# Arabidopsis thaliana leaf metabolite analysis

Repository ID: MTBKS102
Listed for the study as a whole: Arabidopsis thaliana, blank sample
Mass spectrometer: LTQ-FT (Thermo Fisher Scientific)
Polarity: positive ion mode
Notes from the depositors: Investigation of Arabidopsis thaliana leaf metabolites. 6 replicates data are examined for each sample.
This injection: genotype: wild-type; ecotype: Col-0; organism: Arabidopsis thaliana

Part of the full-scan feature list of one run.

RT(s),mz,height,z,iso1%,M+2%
3203,1109.664,1.7e4,-,-,-
3205,236.184,3.9e4,-,-,-
3205,1066.639,1.3e4,-,-,-
3208,311.995,4.2e4,-,-,-
3208,1065.637,2.3e4,-,-,-
3209,379.039,1.8e4,-,-,-
3210,609.264,2.3e4,-,-,-
3210,889.528,2.2e4,-,-,-
3215,307.995,1.1e4,-,-,-
3217,1251.155,7.9e3,-,-,-
3221,235.182,3.8e4,-,-,-
3221,1127.692,1.3e4,-,-,-
3221,610.267,5.6e3,-,-,-
3221,666.604,1.7e4,-,-,-
3221,1066.640,1.6e4,-,-,-
3223,338.342,4.2e4,-,-,-
3224,650.626,2.2e4,-,-,-
3224,309.004,1.9e4,-,-,-
3224,1123.775,1.3e4,1,54,-
3224,1123.577,1.1e4,-,-,-
3224,1110.663,1.0e4,-,-,-
3225,377.041,1.7e4,-,-,-
3225,1118.721,9.2e3,-,-,-
3225,307.996,7.9e3,-,-,-
3227,965.618,9.1e3,-,-,-
3228,271.188,1.7e4,-,-,-
3229,811.418,2.1e4,-,-,-
3233,891.508,1.8e4,-,-,-
3238,309.993,7.2e3,-,-,-
3241,310.000,2.2e4,-,-,-
3242,236.184,3.0e4,-,-,-
3242,553.596,1.2e4,-,-,-
3242,1123.586,1.0e4,-,-,-
3243,1118.722,1.6e4,-,-,-
3244,1123.808,8.5e3,-,-,-
3248,609.264,2.0e4,-,-,-
3251,1109.661,1.4e4,-,-,-
3251,1081.671,1.1e4,-,-,-
3252,307.996,1.3e4,-,-,-
3253,311.995,4.0e4,-,-,-
3254,378.039,1.1e4,-,-,-
3255,236.184,3.8e4,-,-,-
3255,889.528,2.0e4,-,-,-
3255,813.476,1.7e4,-,-,-
3255,1251.149,1.5e4,-,-,-
3259,1122.644,3.8e4,-,-,-
3260,1126.625,9.2e3,-,-,-
3262,271.188,1.7e4,-,-,-
3263,236.184,2.9e4,-,-,-
3264,1253.530,1.2e4,-,-,-
3265,953.429,2.0e4,-,-,-
3266,1141.658,1.8e4,-,-,-
3266,307.995,1.5e4,-,-,-
3267,1082.614,3.3e4,-,-,-
3267,666.603,1.5e4,-,-,-
3268,917.524,3.6e4,-,-,-
3269,376.041,1.1e4,-,-,-
3271,1109.662,1.7e4,-,-,-
3271,377.041,1.6e4,-,-,-
3271,1127.689,1.4e4,-,-,-
3272,821.909,1.1e4,-,-,-
3273,783.502,2.5e4,-,-,-
3275,236.184,3.1e4,-,-,-
3276,953.446,2.0e4,-,-,-
3276,309.993,1.0e4,-,-,-
3276,1126.633,8.1e3,-,-,-
3277,1105.668,2.6e4,-,-,-
3281,784.506,1.5e4,-,-,-
3281,609.291,1.1e4,-,-,-
3282,379.039,1.2e4,-,-,-
3282,814.989,1.1e4,-,-,-
3282,378.039,1.0e4,-,-,-
3283,1066.692,8.8e3,-,-,-
3284,889.528,1.8e4,-,-,-
3285,890.532,1.7e4,-,-,-
3285,376.041,9.6e3,-,-,-
3286,772.505,3.0e4,-,-,-
3286,271.188,2.3e4,-,-,-
3287,951.529,1.1e4,-,-,-
3287,1123.452,7.6e3,-,-,-
3291,236.184,3.1e4,-,-,-
3291,1066.639,1.7e4,-,-,-
3291,1124.588,7.4e3,-,-,-
3293,271.188,3.8e4,-,-,-
3293,1123.542,8.7e3,-,-,-
3294,821.405,1.2e4,-,-,-
3294,1123.777,1.0e4,-,-,-
3294,378.039,5.8e3,-,-,-
3298,235.182,3.0e4,-,-,-
3298,310.000,1.7e4,-,-,-
3298,379.039,1.1e4,-,-,-
3299,271.189,3.5e4,-,-,-
3303,1118.725,2.5e4,1,82,-
3303,605.250,2.1e4,-,-,-
3303,1139.597,4.6e3,-,-,-
3304,796.563,5.6e3,-,-,-
3305,512.273,1.7e4,-,-,-
3305,641.271,1.1e4,-,-,-
3305,625.277,8.6e3,-,-,-
3305,666.605,4.2e3,-,-,-
